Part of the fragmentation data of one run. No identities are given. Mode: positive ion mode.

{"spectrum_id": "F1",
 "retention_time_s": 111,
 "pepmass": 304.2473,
 "MZ": [128.9527, 164.9200, 218.8632, 249.8553, 274.3020, 274.3227, 277.8320],
 "intensity": [17, 100, 23, 6, 6, 7, 6]}

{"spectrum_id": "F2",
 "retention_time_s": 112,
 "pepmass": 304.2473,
 "MZ": [215.1139, 217.0605, 218.8655, 243.8221, 244.9503, 247.1505, 248.1400, 260.1223, 286.3125, 287.1678],
 "intensity": [10, 6, 11, 9, 7, 7, 13, 17, 22, 100]}

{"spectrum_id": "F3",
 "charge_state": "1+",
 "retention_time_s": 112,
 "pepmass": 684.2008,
 "MZ": [149.0445, 221.0836, 225.0417, 239.0945, 285.0096, 299.0612, 341.0164, 355.0684, 359.0275, 429.0850],
 "intensity": [31, 47, 33, 19, 16, 24, 68, 60, 100, 39]}

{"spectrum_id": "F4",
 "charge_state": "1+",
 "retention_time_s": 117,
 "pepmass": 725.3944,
 "MZ": [333.3792, 340.0688, 351.3049, 627.4303, 640.3596, 680.7478, 681.7115, 706.8933, 707.8253, 708.5306],
 "intensity": [32, 28, 100, 34, 15, 36, 16, 41, 47, 44]}

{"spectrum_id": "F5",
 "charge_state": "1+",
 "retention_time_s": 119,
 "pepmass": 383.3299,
 "MZ": [163.0049, 243.2072, 247.2477, 322.9826, 337.7968, 338.7639, 346.9412, 355.2315, 365.2549, 366.1973],
 "intensity": [20, 12, 19, 24, 33, 17, 14, 14, 100, 15]}

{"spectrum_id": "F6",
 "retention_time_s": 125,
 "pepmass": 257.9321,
 "MZ": [89.9911, 183.1666, 185.1740, 187.0883, 197.2001, 213.1430, 214.1422, 220.2083, 240.1672, 241.1433],
 "intensity": [6, 8, 12, 9, 6, 13, 7, 6, 30, 100]}

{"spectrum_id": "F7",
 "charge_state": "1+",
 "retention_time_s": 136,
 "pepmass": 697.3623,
 "MZ": [305.2982, 323.2668, 512.3913, 599.5862, 600.4329, 611.7340, 634.4440, 651.9077, 679.4258, 680.3428],
 "intensity": [38, 100, 48, 29, 20, 23, 19, 22, 55, 62]}

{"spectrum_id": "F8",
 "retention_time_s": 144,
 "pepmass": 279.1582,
 "MZ": [101.1096, 148.9968, 166.9842, 205.0115, 223.0697, 238.0595, 249.0027, 251.2391, 261.1688, 262.2294],
 "intensity": [2, 20, 10, 100, 2, 2, 2, 3, 15, 2]}

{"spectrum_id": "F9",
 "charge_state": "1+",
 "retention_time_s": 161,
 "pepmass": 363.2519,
 "MZ": [149.0051, 247.0210, 262.9375, 265.0540, 300.1306, 318.1722, 327.1644, 331.0753, 345.1799, 346.0303],
 "intensity": [21, 100, 1, 25, 3, 9, 1, 2, 19, 5]}

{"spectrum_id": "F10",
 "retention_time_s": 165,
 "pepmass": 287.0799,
 "MZ": [177.0582, 225.1081, 242.0356, 243.1066, 251.1211, 252.1176, 255.1173, 259.1061, 269.1017, 270.0554],
 "intensity": [100, 6, 39, 16, 5, 4, 3, 4, 34, 11]}

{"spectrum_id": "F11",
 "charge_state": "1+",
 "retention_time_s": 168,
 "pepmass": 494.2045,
 "MZ": [125.9198, 138.1143, 140.8502, 176.8177, 254.9900, 337.0222, 338.4051, 388.1488, 393.0847, 449.1462],
 "intensity": [4, 4, 4, 4, 4, 36, 4, 4, 100, 18]}

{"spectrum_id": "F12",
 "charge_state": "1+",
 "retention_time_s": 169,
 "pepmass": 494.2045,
 "MZ": [338.3744, 431.1790, 436.2369, 449.1794, 450.3760, 462.1328, 475.5786, 476.2784, 477.3105, 485.7703],
 "intensity": [19, 7, 4, 100, 3, 4, 11, 30, 6, 5]}

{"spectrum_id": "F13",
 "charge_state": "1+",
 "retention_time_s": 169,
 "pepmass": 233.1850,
 "MZ": [107.0855, 121.1012, 134.1042, 135.1167, 163.0754, 174.0837, 180.0976, 215.1051, 215.1417, 233.1883],
 "intensity": [17, 15, 15, 17, 15, 17, 15, 18, 23, 100]}

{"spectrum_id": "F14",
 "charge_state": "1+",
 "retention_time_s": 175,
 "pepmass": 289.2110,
 "MZ": [106.0861, 107.0895, 168.1373, 227.1279, 227.2008, 228.2034, 245.1385, 261.1839, 271.1692, 289.2090],
 "intensity": [100, 37, 5, 6, 7, 35, 7, 6, 11, 12]}

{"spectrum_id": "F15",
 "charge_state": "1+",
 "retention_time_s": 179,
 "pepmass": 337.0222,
 "MZ": [141.0128, 162.9311, 175.0204, 239.0107, 254.9592, 293.1801, 304.9523, 307.1242, 319.1824, 320.1650],
 "intensity": [27, 58, 29, 56, 25, 28, 23, 21, 100, 29]}

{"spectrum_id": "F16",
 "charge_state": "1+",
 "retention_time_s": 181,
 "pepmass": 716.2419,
 "MZ": [268.0202, 581.1669, 618.6548, 657.3842, 672.4852, 680.5587, 697.4971, 698.3715, 699.4788, 707.9919],
 "intensity": [95, 7, 7, 6, 6, 11, 27, 30, 100, 37]}

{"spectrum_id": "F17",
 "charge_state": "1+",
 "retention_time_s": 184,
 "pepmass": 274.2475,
 "MZ": [139.0572, 142.0695, 175.1122, 193.1205, 196.1116, 201.0455, 211.1320, 221.1162, 257.1383, 257.1896],
 "intensity": [71, 100, 7, 8, 14, 6, 8, 7, 4, 7]}

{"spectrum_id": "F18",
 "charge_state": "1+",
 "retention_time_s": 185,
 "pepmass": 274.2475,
 "MZ": [142.1807, 157.0089, 168.0289, 198.0729, 206.0291, 229.2199, 239.0988, 247.0520, 256.1133, 257.1985],
 "intensity": [13, 13, 19, 19, 17, 17, 25, 14, 79, 100]}

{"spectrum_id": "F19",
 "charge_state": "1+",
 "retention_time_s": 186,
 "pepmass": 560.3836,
 "MZ": [202.1153, 290.9749, 291.9943, 497.2177, 515.1940, 525.4654, 528.1310, 542.3148, 543.2784, 551.5981],
 "intensity": [5, 13, 11, 7, 4, 4, 3, 23, 100, 2]}

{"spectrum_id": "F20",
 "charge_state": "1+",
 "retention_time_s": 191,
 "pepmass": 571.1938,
 "MZ": [122.9685, 294.1856, 525.4961, 535.4573, 536.4065, 552.4189, 553.3759, 554.3464, 560.1884, 562.6348],
 "intensity": [72, 6, 6, 10, 5, 11, 100, 28, 6, 10]}

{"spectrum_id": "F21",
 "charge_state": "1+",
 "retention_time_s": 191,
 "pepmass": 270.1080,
 "MZ": [135.0535, 136.0613, 137.0647, 138.0639, 138.0675, 150.8260, 270.1085],
 "intensity": [1, 100, 31, 10, 11, 1, 46]}

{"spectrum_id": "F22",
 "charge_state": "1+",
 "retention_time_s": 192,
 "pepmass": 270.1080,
 "MZ": [135.9936, 136.9957, 138.0530, 209.1763, 210.1015, 235.2665, 238.1514, 252.2032, 253.1038],
 "intensity": [100, 52, 29, 2, 2, 1, 2, 4, 4]}

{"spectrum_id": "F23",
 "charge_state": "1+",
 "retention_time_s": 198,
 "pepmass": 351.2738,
 "MZ": [186.9322, 193.1412, 194.1148, 202.9007, 266.2600, 268.9781, 285.0837, 319.0064, 333.2582, 334.2604],
 "intensity": [5, 3, 2, 11, 1, 100, 5, 3, 9, 6]}

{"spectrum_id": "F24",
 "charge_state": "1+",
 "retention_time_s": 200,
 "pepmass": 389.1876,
 "MZ": [221.0666, 225.1649, 226.9929, 232.2280, 240.8739, 268.9279, 306.9630, 323.1171, 371.1662],
 "intensity": [100, 5, 4, 7, 11, 74, 6, 5, 10]}

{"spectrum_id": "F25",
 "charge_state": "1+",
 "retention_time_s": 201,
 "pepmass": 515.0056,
 "MZ": [104.9921, 120.9661, 186.9947, 202.9685, 226.9860, 268.9977, 284.9720],
 "intensity": [38, 3, 100, 6, 2, 51, 2]}

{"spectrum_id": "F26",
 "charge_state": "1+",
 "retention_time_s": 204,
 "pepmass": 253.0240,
 "MZ": [104.9920, 106.8470, 117.9217, 146.9259, 147.9951, 171.0209, 194.1142, 209.1252, 223.1415, 236.1253],
 "intensity": [100, 3, 3, 4, 3, 14, 18, 17, 5, 4]}

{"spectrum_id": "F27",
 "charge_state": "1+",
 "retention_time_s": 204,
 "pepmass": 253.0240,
 "MZ": [171.0916, 175.1420, 177.1277, 180.9688, 186.9821, 193.1496, 195.1506, 207.2021, 225.2609, 235.2140],
 "intensity": [18, 9, 7, 13, 14, 7, 21, 21, 7, 100]}

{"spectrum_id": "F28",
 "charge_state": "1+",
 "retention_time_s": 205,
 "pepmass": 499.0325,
 "MZ": [327.3443, 425.1300, 437.1261, 454.0990, 454.9935, 456.1369, 467.4267, 481.0135, 482.3498, 483.0143],
 "intensity": [19, 22, 28, 34, 29, 25, 100, 88, 22, 24]}

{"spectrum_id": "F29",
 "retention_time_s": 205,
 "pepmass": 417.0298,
 "MZ": [119.8923, 124.9007, 128.9538, 144.9265, 202.1067, 219.1229, 221.1070, 275.1171, 282.0976],
 "intensity": [40, 34, 58, 100, 75, 39, 49, 35, 40]}

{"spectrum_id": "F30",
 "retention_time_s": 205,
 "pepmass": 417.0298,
 "MZ": [202.1458, 221.0343, 329.2126, 335.0646, 354.9419, 371.2338, 372.3162, 398.7053, 399.7138, 400.3285],
 "intensity": [53, 41, 29, 65, 32, 100, 37, 59, 34, 30]}

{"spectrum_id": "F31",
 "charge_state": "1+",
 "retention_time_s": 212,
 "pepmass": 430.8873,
 "MZ": [208.8634, 210.9274, 318.8798, 320.8683, 343.0481, 412.8813],
 "intensity": [11, 5, 46, 100, 1, 3]}

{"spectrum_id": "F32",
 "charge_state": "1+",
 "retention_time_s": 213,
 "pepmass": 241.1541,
 "MZ": [82.1134, 111.0942, 159.1177, 181.1842, 183.1392, 195.1476, 196.2044, 205.1950, 223.1927, 224.2119],
 "intensity": [6, 8, 7, 14, 10, 10, 27, 34, 100, 6]}

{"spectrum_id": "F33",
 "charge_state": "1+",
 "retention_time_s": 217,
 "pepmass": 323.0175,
 "MZ": [197.1177, 210.9118, 212.8293, 257.1531, 265.0912, 269.0634, 277.2579, 279.2569, 287.2413, 305.0769],
 "intensity": [11, 100, 19, 11, 13, 10, 24, 18, 15, 69]}

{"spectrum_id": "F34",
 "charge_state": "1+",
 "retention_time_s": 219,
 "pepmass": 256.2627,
 "MZ": [109.0898, 177.0238, 209.9978, 212.0842, 215.0812, 220.1768, 221.1922, 224.1364, 238.2027, 239.1548],
 "intensity": [7, 6, 7, 7, 10, 22, 23, 12, 100, 48]}

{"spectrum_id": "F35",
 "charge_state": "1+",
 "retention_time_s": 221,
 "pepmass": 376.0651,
 "MZ": [313.1605, 331.1201, 340.9784, 358.2979, 358.9956, 360.2187],
 "intensity": [1, 2, 51, 10, 100, 1]}

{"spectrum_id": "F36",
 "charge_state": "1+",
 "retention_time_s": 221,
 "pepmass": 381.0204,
 "MZ": [136.0610, 190.9921, 346.2476, 362.2791, 363.2738],
 "intensity": [2, 1, 13, 1, 100]}

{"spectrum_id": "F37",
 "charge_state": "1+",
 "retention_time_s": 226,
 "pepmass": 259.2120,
 "MZ": [59.0796, 172.1931, 198.0989, 201.1622, 213.1515, 214.2001, 215.1553, 217.0977, 241.1814, 242.1512],
 "intensity": [100, 7, 7, 23, 15, 24, 16, 8, 16, 23]}

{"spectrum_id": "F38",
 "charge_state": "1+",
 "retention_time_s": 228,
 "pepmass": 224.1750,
 "MZ": [207.0574, 207.1488, 224.1752],
 "intensity": [1, 12, 100]}

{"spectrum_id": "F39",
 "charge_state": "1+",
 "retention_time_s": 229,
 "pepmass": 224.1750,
 "MZ": [123.0869, 164.0436, 177.9968, 180.0161, 181.0628, 192.1370, 196.1782, 206.1331, 207.0867, 208.1593],
 "intensity": [5, 6, 8, 4, 4, 9, 11, 43, 100, 7]}

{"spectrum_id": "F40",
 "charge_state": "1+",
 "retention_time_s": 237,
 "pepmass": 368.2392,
 "MZ": [266.1178, 308.1846, 310.2563, 323.2048, 332.1895, 336.2639, 349.2539, 350.2199, 351.1564, 368.2402],
 "intensity": [5, 4, 7, 7, 8, 13, 13, 100, 19, 86]}

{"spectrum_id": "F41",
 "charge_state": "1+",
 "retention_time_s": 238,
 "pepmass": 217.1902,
 "MZ": [111.1251, 143.1295, 155.0867, 157.0064, 171.1965, 172.1076, 173.0758, 185.0698, 189.0083, 199.1235],
 "intensity": [3, 3, 18, 4, 2, 100, 5, 7, 3, 26]}

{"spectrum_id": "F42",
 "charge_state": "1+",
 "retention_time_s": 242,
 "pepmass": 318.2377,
 "MZ": [98.9840, 113.0595, 147.0017, 194.1158, 218.7497, 221.1098, 264.2057, 299.2113, 300.1608, 300.2041],
 "intensity": [10, 23, 7, 9, 7, 100, 24, 13, 10, 24]}

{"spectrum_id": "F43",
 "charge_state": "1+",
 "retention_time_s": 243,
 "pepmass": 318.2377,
 "MZ": [204.2024, 209.0511, 221.0844, 255.1651, 259.1104, 269.9891, 273.1072, 274.0206, 300.1627, 301.2626],
 "intensity": [6, 5, 4, 10, 4, 7, 14, 4, 100, 44]}

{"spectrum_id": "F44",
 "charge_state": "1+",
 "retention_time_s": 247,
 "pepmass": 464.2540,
 "MZ": [221.1102, 222.1137, 275.0941, 428.2050, 445.2149, 446.2171],
 "intensity": [100, 24, 8, 14, 37, 43]}

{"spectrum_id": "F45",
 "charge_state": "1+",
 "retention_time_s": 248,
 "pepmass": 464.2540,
 "MZ": [221.0565, 263.0255, 274.9853, 292.2065, 293.1266, 428.2791, 432.2829, 445.2004, 446.2093, 447.2696],
 "intensity": [3, 5, 4, 3, 3, 13, 2, 11, 100, 7]}

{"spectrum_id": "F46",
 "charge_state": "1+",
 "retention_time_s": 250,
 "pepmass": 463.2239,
 "MZ": [221.1215, 400.2517, 404.9814, 427.1938, 428.3839, 430.2824, 431.3079, 444.3425, 445.2799, 446.1767],
 "intensity": [18, 2, 3, 2, 4, 3, 2, 4, 100, 20]}

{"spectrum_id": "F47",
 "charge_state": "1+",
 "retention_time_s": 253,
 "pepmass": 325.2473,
 "MZ": [178.1409, 247.1225, 255.1643, 262.1739, 272.1535, 273.1549, 290.1604, 291.1406, 307.2098, 308.1784],
 "intensity": [2, 2, 9, 3, 24, 17, 100, 12, 33, 67]}

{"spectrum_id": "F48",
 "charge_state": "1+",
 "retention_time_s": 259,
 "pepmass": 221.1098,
 "MZ": [126.9700, 147.0371, 164.8174, 175.0899, 177.1057, 179.0583, 185.1420, 193.1571, 203.0729, 204.1054],
 "intensity": [14, 16, 8, 37, 18, 22, 20, 36, 100, 35]}

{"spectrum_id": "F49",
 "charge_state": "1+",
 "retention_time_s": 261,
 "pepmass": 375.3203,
 "MZ": [171.1486, 172.1520, 204.0567, 205.0603, 216.0965, 217.0997, 233.0834, 234.0869, 257.1306, 307.1714],
 "intensity": [10, 8, 13, 17, 8, 7, 74, 100, 8, 8]}

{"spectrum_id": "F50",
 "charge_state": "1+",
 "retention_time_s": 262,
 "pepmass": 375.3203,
 "MZ": [172.0899, 233.0223, 233.9997, 235.1354, 257.1605, 294.2415, 307.1523, 312.1296, 357.2236, 358.1945],
 "intensity": [74, 97, 100, 38, 41, 68, 49, 41, 52, 38]}

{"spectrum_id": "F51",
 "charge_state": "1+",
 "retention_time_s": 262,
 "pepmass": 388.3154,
 "MZ": [130.0318, 138.1272, 221.1102, 231.0666, 232.0913, 275.0930, 350.2274, 352.2454, 370.1705, 371.1763],
 "intensity": [7, 38, 100, 6, 31, 14, 5, 16, 6, 9]}

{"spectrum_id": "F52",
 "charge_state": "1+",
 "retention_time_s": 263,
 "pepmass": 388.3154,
 "MZ": [221.1392, 231.0948, 232.0354, 249.1890, 307.2496, 312.2927, 330.2865, 352.1749, 370.2086, 371.2021],
 "intensity": [8, 7, 10, 7, 11, 16, 100, 20, 46, 37]}

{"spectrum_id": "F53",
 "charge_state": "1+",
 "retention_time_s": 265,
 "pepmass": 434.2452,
 "MZ": [197.1468, 245.1093, 249.0219, 263.0092, 321.8956, 322.9745, 389.2351, 398.1337, 416.1835, 417.1675],
 "intensity": [1, 5, 2, 25, 1, 1, 1, 19, 100, 4]}

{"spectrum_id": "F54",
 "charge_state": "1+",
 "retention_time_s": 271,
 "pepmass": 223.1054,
 "MZ": [117.0842, 125.0754, 135.0449, 163.1231, 176.9987, 178.9510, 181.0331, 195.0213, 205.0623, 207.0092],
 "intensity": [4, 3, 3, 10, 28, 11, 7, 4, 100, 6]}

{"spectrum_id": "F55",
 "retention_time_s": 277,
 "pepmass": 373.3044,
 "MZ": [186.9899, 221.1208, 233.0828, 290.2002, 308.2764, 310.0401, 328.2492, 355.1937, 356.2223, 357.2458],
 "intensity": [10, 12, 100, 20, 9, 7, 20, 34, 77, 26]}

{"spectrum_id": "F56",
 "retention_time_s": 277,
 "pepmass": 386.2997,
 "MZ": [101.9362, 138.1273, 194.1148, 222.1080, 242.2798, 340.1483, 348.2100, 350.2294, 368.3365, 369.1694],
 "intensity": [6, 51, 11, 6, 7, 15, 9, 100, 8, 11]}

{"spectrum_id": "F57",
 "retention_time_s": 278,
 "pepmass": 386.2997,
 "MZ": [194.2463, 328.2273, 330.0896, 340.1439, 341.1624, 350.1791, 354.3098, 366.7829, 368.2333, 369.2030],
 "intensity": [18, 28, 10, 27, 45, 100, 11, 10, 87, 36]}

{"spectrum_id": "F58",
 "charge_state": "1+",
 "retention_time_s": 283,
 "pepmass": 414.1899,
 "MZ": [261.1128, 324.1946, 351.1809, 355.3463, 356.3130, 369.1253, 396.2188, 397.2097, 405.7881, 414.1918],
 "intensity": [6, 3, 5, 6, 10, 7, 16, 29, 4, 100]}

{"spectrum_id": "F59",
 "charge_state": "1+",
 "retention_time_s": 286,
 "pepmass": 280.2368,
 "MZ": [115.0736, 123.9868, 156.0109, 168.0896, 234.0716, 247.0074, 248.2302, 249.2624, 262.1395, 263.2881],
 "intensity": [6, 7, 9, 10, 8, 5, 13, 7, 23, 100]}

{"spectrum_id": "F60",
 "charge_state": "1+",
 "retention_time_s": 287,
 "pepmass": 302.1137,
 "MZ": [130.0858, 215.1850, 229.1754, 239.2090, 257.1573, 267.1469, 270.1061, 284.2385, 285.2025, 293.2766],
 "intensity": [13, 9, 22, 13, 37, 9, 13, 42, 100, 9]}

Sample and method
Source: Mus musculus
Mass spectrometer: LTQ Orbitrap Velos
Preparation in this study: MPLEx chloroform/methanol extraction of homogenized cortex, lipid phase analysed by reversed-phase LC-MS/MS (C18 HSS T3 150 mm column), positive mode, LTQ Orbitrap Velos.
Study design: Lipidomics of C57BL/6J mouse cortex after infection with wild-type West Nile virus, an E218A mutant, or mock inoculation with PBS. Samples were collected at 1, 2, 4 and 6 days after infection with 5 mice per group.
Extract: MPLEx chloroform/methanol, lipid phase
Material: brain cortex
Strain: C57BL/6J
Treatment: mock (PBS)
Method: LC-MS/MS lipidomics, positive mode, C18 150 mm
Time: 6 days
Project: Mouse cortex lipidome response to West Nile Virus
